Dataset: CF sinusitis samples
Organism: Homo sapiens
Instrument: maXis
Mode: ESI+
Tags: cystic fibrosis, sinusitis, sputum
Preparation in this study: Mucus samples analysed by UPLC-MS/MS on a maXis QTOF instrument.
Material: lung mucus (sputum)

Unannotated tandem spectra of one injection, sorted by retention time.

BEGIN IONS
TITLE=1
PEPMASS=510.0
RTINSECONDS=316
293.9 33
293.9 61
328.7 48
359.2 43
369.9 46
378.9 41
388.9 100
389.9 45
393.8 36
395.8 59
404.3 33
404.9 32
406.0 47
406.4 33
406.9 44
414.4 48
414.9 42
418.9 32
423.9 44
424.8 39
424.9 36
426.0 51
428.8 44
432.9 45
443.8 43
446.8 66
447.7 34
448.8 51
453.3 53
460.9 48
461.2 47
463.9 36
466.8 35
469.1 35
489.9 45
508.3 40
END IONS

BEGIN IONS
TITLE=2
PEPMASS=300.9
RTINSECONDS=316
117.0 66
140.1 40
194.9 58
197.4 58
200.9 43
206.9 56
212.9 100
213.9 52
214.9 46
216.5 47
224.9 63
230.9 94
231.9 63
233.1 60
234.9 40
236.9 48
241.1 53
241.9 70
242.9 51
243.0 49
243.9 46
245.6 43
245.9 49
248.9 43
252.9 58
256.9 53
259.9 44
260.9 97
262.9 70
273.0 49
278.9 50
280.2 53
280.9 46
285.4 47
290.4 58
292.0 57
END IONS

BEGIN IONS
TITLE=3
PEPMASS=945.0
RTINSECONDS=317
84.1 35
132.4 7
135.0 40
258.1 57
260.2 51
366.1 40
378.6 33
417.7 73
460.2 75
520.7 49
533.8 49
582.8 7
613.8 64
622.1 27
623.8 38
659.4 63
710.3 61
722.8 61
726.7 37
753.7 81
757.3 58
762.5 61
827.9 100
838.7 33
844.6 25
932.4 27
942.0 39
945.0 42
945.0 85
END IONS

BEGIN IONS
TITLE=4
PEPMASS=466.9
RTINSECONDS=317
216.9 44
234.1 66
251.9 58
281.4 51
308.9 45
317.8 42
320.9 38
322.3 47
326.8 62
332.8 48
334.9 82
338.8 59
341.4 43
342.3 48
342.8 64
344.8 68
349.9 39
350.9 59
354.4 50
354.9 100
357.9 45
360.9 39
368.9 83
370.9 38
371.9 98
372.9 52
386.9 51
388.9 42
389.3 48
406.9 43
408.8 57
410.8 43
414.8 42
428.9 52
436.9 40
448.2 38
END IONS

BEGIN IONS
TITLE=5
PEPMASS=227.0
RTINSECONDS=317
98.0 32
99.0 32
102.0 60
104.0 26
113.0 29
116.9 54
119.0 37
123.0 28
126.9 37
132.9 26
136.9 27
140.9 34
141.0 42
146.9 36
147.0 47
148.9 55
155.0 27
155.9 40
157.0 55
159.0 24
165.0 35
167.0 43
173.9 91
174.9 50
175.0 35
178.0 40
179.0 36
183.1 45
186.9 30
191.9 44
198.9 33
198.9 42
200.9 100
201.5 46
204.0 27
205.4 42
END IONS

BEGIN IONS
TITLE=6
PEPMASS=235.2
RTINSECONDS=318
102.0 33
105.0 29
106.1 42
119.0 55
125.9 45
129.0 37
134.9 45
143.9 48
152.9 40
156.0 62
157.0 36
158.0 41
158.9 39
159.9 47
162.0 48
162.9 41
165.9 39
173.9 34
176.9 39
179.9 31
182.9 40
184.0 33
186.9 100
192.9 48
194.1 52
196.7 50
198.9 89
200.9 53
201.0 51
204.9 50
205.1 40
210.9 37
216.9 36
218.9 52
220.1 44
234.9 32
END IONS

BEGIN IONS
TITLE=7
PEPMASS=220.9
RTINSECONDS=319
95.1 17
98.0 29
101.9 45
116.9 59
121.0 27
122.9 21
134.9 79
135.0 7
135.9 31
141.0 59
141.0 9
144.0 18
144.9 31
147.0 23
148.8 26
149.0 32
153.0 23
159.0 43
162.9 22
164.0 25
164.4 28
171.0 5
175.0 27
177.0 100
177.9 34
195.0 5
195.0 9
195.1 8
195.3 14
195.9 22
201.0 23
END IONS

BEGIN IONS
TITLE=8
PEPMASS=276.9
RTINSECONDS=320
98.0 36
105.1 39
116.9 42
118.0 42
118.9 53
119.1 41
134.9 47
136.0 43
136.9 49
150.9 40
153.0 100
155.0 50
156.5 52
162.4 48
171.0 47
171.4 40
177.9 61
182.9 37
198.9 67
198.9 54
199.0 54
204.0 55
204.0 38
212.9 85
213.9 46
219.9 46
219.9 39
222.9 64
224.0 36
230.9 48
234.9 61
235.0 96
236.9 36
239.9 54
253.4 40
254.5 55
END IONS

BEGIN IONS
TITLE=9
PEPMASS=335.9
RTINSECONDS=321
134.9 37
144.0 32
153.0 32
195.9 41
198.9 32
201.0 34
221.9 30
226.9 39
240.9 33
248.9 31
249.9 30
252.9 37
255.9 31
255.9 35
256.5 37
256.9 34
258.9 100
260.9 35
271.0 28
272.9 39
276.9 64
284.9 30
286.9 40
286.9 35
288.9 30
289.9 33
292.9 29
293.0 32
294.9 80
294.9 31
296.9 55
297.9 34
309.9 34
310.9 51
312.9 61
314.9 28
END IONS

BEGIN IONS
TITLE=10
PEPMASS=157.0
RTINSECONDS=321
96.0 5
107.0 65
107.5 58
108.0 61
110.0 45
116.1 9
116.9 34
124.0 48
132.0 28
134.0 100
134.5 38
134.9 75
136.9 38
139.0 69
143.0 48
144.8 19
148.9 49
153.0 25
154.9 30
157.0 37
END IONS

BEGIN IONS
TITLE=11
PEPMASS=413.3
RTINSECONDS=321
119.1 33
137.1 36
165.1 29
189.0 38
189.0 37
239.0 29
243.1 36
256.9 33
271.9 33
274.9 54
275.2 34
278.9 28
292.9 41
292.9 89
295.0 33
295.9 32
300.9 30
301.5 37
302.8 29
311.1 32
316.9 59
318.3 30
321.9 35
328.9 39
332.9 66
334.9 100
335.9 42
337.9 33
342.2 34
350.9 36
352.9 59
366.4 37
369.9 48
370.9 99
379.1 45
388.9 35
END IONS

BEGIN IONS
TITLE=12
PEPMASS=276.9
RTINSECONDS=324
109.0 30
115.0 35
116.9 32
118.9 47
153.0 67
160.9 30
162.9 31
178.1 34
179.0 37
192.9 35
194.9 35
198.9 100
199.0 33
200.9 32
203.9 35
208.9 35
209.0 46
210.0 37
213.9 42
216.9 62
217.0 32
218.9 62
221.9 43
230.9 55
231.0 33
231.9 46
235.0 77
239.4 38
239.9 38
240.9 35
242.9 39
249.9 42
253.9 42
262.9 35
269.9 35
272.0 39
END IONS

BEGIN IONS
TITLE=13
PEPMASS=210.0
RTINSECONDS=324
98.0 43
107.0 50
116.0 81
116.9 70
117.9 54
120.9 58
125.0 81
125.9 66
126.0 57
134.0 64
136.9 51
136.9 55
139.0 54
140.0 77
140.9 51
141.0 62
143.0 57
143.0 64
146.0 65
153.0 100
154.0 68
156.4 47
159.0 91
159.1 60
164.1 65
164.5 61
168.9 51
173.0 62
175.0 56
175.5 63
177.0 66
179.0 44
182.0 70
194.9 52
195.9 44
210.0 45
END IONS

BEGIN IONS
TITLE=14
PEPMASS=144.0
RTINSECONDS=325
98.0 61
98.0 41
102.0 46
104.0 54
104.0 35
107.0 52
113.9 54
125.0 49
125.2 12
134.0 41
134.9 100
135.0 28
139.0 54
140.9 24
END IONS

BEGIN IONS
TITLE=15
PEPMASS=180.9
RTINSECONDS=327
76.6 44
76.6 17
89.9 35
98.0 41
98.0 42
99.0 32
101.9 67
106.6 33
111.0 34
114.0 37
116.9 67
119.6 33
120.9 25
121.0 36
122.9 41
126.0 39
127.0 29
134.9 66
136.9 28
140.0 31
141.0 100
142.0 20
145.1 29
151.0 24
153.0 38
157.0 35
159.0 40
161.0 42
162.9 34
175.0 10
175.0 25
177.0 26
177.0 24
177.0 37
178.0 24
178.9 31
END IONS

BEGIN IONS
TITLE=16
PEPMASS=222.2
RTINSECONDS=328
66.6 10
98.0 21
102.0 26
110.1 27
116.9 22
117.9 13
121.0 34
121.1 24
122.0 32
122.9 71
134.9 95
141.0 51
143.0 23
144.9 21
146.1 20
152.0 11
152.9 23
153.9 10
159.0 100
162.9 19
163.0 23
169.0 31
177.0 25
180.0 15
180.9 22
182.9 5
189.0 16
190.9 31
199.0 12
200.9 28
206.1 8
208.9 21
211.9 23
212.9 20
218.5 28
END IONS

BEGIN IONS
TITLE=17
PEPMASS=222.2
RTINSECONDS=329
91.1 22
95.1 13
101.9 13
105.0 20
113.0 12
116.9 100
122.9 23
128.0 18
133.0 28
133.1 15
134.9 22
135.2 13
135.9 18
138.0 11
140.9 19
141.0 32
144.0 16
144.9 20
153.0 35
159.0 75
161.0 18
162.0 17
163.9 22
164.9 15
166.1 17
169.0 18
170.0 19
171.0 17
177.0 18
180.9 20
189.0 21
199.9 25
200.0 13
204.9 23
205.5 18
209.1 30
END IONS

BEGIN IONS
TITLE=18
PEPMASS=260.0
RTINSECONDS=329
134.9 28
149.0 18
159.1 17
171.0 13
173.0 14
176.9 14
176.9 15
178.9 16
182.9 17
183.9 18
187.9 14
190.1 16
195.0 19
196.7 13
196.9 19
198.9 17
198.9 27
199.9 14
200.9 48
202.9 29
212.9 17
216.9 26
217.9 19
218.9 45
219.9 14
221.9 14
234.9 39
236.9 100
238.0 43
238.9 21
239.7 13
249.4 18
253.0 31
255.0 28
257.0 14
258.2 21
END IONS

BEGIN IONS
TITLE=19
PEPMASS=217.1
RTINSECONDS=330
95.9 32
102.0 32
106.0 32
113.5 37
114.9 30
121.1 28
133.0 29
135.0 31
139.0 37
140.9 35
144.9 33
146.9 36
148.1 36
149.5 31
157.9 33
164.9 36
166.1 34
166.4 33
169.4 43
174.1 30
175.0 39
179.0 29
183.0 28
183.4 34
183.9 28
184.0 43
191.9 58
194.9 33
195.0 39
197.5 37
198.0 44
198.8 36
200.0 100
200.9 27
212.9 30
217.1 27
END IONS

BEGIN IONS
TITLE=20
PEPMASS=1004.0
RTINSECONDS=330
146.1 48
217.1 48
267.1 39
366.1 23
682.8 40
693.2 43
711.9 26
741.7 32
774.7 23
794.6 18
823.6 20
850.6 23
862.7 47
872.1 19
873.6 25
875.6 14
885.0 15
885.6 38
890.7 38
897.1 8
901.6 24
903.6 23
920.6 10
924.3 16
944.0 100
945.0 24
945.3 9
945.5 9
947.5 21
END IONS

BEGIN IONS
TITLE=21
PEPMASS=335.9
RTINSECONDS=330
108.0 50
144.0 53
196.9 43
213.0 52
215.1 54
242.9 57
248.4 46
249.1 45
260.9 44
266.9 43
269.7 74
270.9 61
272.9 51
274.9 99
276.9 92
278.9 88
281.4 41
282.9 51
290.9 50
292.9 43
293.1 42
294.9 65
295.2 50
296.9 93
298.9 53
302.4 50
302.9 46
304.4 51
306.9 58
312.5 54
312.9 100
316.3 50
316.9 54
322.1 54
330.9 73
332.9 49
END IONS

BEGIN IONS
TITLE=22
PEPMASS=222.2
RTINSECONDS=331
102.0 7
105.0 19
116.9 39
117.9 22
122.9 39
123.9 24
125.9 23
132.0 21
134.5 14
134.6 23
134.9 100
136.9 27
141.0 66
143.0 11
144.9 26
153.0 55
154.0 15
159.0 48
160.0 18
162.9 25
171.9 28
175.0 23
177.0 38
192.4 27
192.9 34
195.0 16
200.9 21
210.5 20
212.9 14
213.0 7
END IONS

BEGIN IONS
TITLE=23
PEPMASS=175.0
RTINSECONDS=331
89.0 46
89.0 43
98.0 14
99.2 11
102.0 44
109.1 57
112.4 46
116.9 64
117.1 21
119.9 37
120.9 41
121.1 4
122.9 42
127.0 23
132.0 35
134.0 39
134.6 29
134.9 36
135.0 34
139.0 100
140.0 47
141.0 30
148.9 40
153.0 36
154.0 42
157.0 95
158.0 35
159.0 48
159.1 43
171.0 94
173.0 25
173.2 21
175.0 51
END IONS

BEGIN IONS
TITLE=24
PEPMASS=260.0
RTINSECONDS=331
101.0 22
107.0 20
112.0 26
116.0 25
116.9 24
127.0 25
133.0 18
133.1 17
134.9 26
143.0 23
147.0 31
162.9 21
164.9 30
169.0 20
170.9 22
171.0 20
175.1 22
189.0 18
194.9 33
195.9 20
196.9 17
199.9 20
200.9 94
211.0 27
212.9 22
213.9 19
216.9 24
218.9 43
225.9 20
228.9 18
230.9 24
234.9 44
235.0 21
236.9 100
238.9 20
255.0 19
END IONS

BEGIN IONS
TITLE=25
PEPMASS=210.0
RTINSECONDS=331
116.0 30
116.9 25
120.9 18
121.0 25
122.9 21
123.0 17
125.0 100
125.9 24
126.8 19
134.0 30
134.9 21
136.9 22
138.1 17
141.0 34
143.0 21
151.0 39
153.5 30
154.9 30
157.0 16
159.0 45
171.0 19
173.0 29
174.0 28
176.9 20
177.0 20
178.0 30
179.0 25
187.0 22
191.9 26
194.9 59
196.9 21
198.0 17
199.9 25
200.9 22
203.5 28
210.0 25
END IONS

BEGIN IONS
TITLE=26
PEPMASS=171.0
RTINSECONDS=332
98.0 49
99.0 18
116.0 34
116.9 92
121.0 43
125.0 40
126.8 20
134.0 46
134.9 100
135.0 14
135.9 37
140.0 39
146.5 35
153.0 44
163.3 4
171.0 42
END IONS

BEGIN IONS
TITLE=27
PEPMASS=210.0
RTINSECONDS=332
92.1 33
98.0 23
105.0 30
107.0 20
116.0 25
118.9 24
122.9 65
125.0 22
125.1 21
132.9 26
133.9 21
134.0 50
134.5 20
137.0 26
139.0 71
141.0 35
143.0 22
148.9 22
151.0 26
153.0 53
157.0 21
157.0 21
162.5 24
163.0 37
164.0 27
169.0 25
169.0 23
171.0 29
177.0 100
179.9 22
186.0 21
189.6 24
193.0 26
194.9 32
195.9 20
205.9 22
END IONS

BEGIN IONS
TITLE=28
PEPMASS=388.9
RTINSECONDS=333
101.1 24
134.0 31
175.0 35
216.0 25
216.9 31
231.1 37
234.9 27
235.5 27
239.9 27
245.2 26
260.4 24
265.9 24
270.9 29
272.9 25
275.1 44
285.9 24
288.9 26
292.0 36
294.9 33
294.9 27
303.9 29
313.9 35
320.9 34
326.0 24
331.1 100
332.1 31
332.8 27
335.9 24
336.9 32
342.9 29
348.9 34
354.9 25
358.9 44
359.2 29
360.9 24
370.3 25
END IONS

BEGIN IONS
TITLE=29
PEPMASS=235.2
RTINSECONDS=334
112.9 38
121.1 44
128.9 54
132.9 50
140.0 50
155.9 52
156.4 50
157.4 45
164.9 48
165.4 37
168.9 47
170.9 47
173.9 40
174.9 39
177.9 45
178.4 47
180.9 47
181.1 48
182.9 60
184.9 50
191.9 40
192.0 56
194.4 44
194.9 51
198.9 100
200.9 42
200.9 44
201.9 46
202.9 48
204.9 54
210.9 95
212.9 40
218.9 41
223.4 42
233.4 54
234.9 72
END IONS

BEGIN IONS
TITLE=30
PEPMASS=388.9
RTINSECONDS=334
148.7 30
149.0 98
175.0 100
177.0 29
180.9 25
218.9 24
231.9 38
253.0 24
260.9 28
275.2 33
280.6 27
290.9 30
291.1 26
292.9 26
295.1 29
297.9 26
300.9 24
303.8 29
309.9 31
311.9 27
312.9 25
313.0 31
314.8 33
316.2 24
316.2 24
320.4 29
320.9 25
321.9 25
323.2 31
329.9 25
332.9 26
339.4 27
344.2 26
354.9 24
359.1 29
362.9 24
END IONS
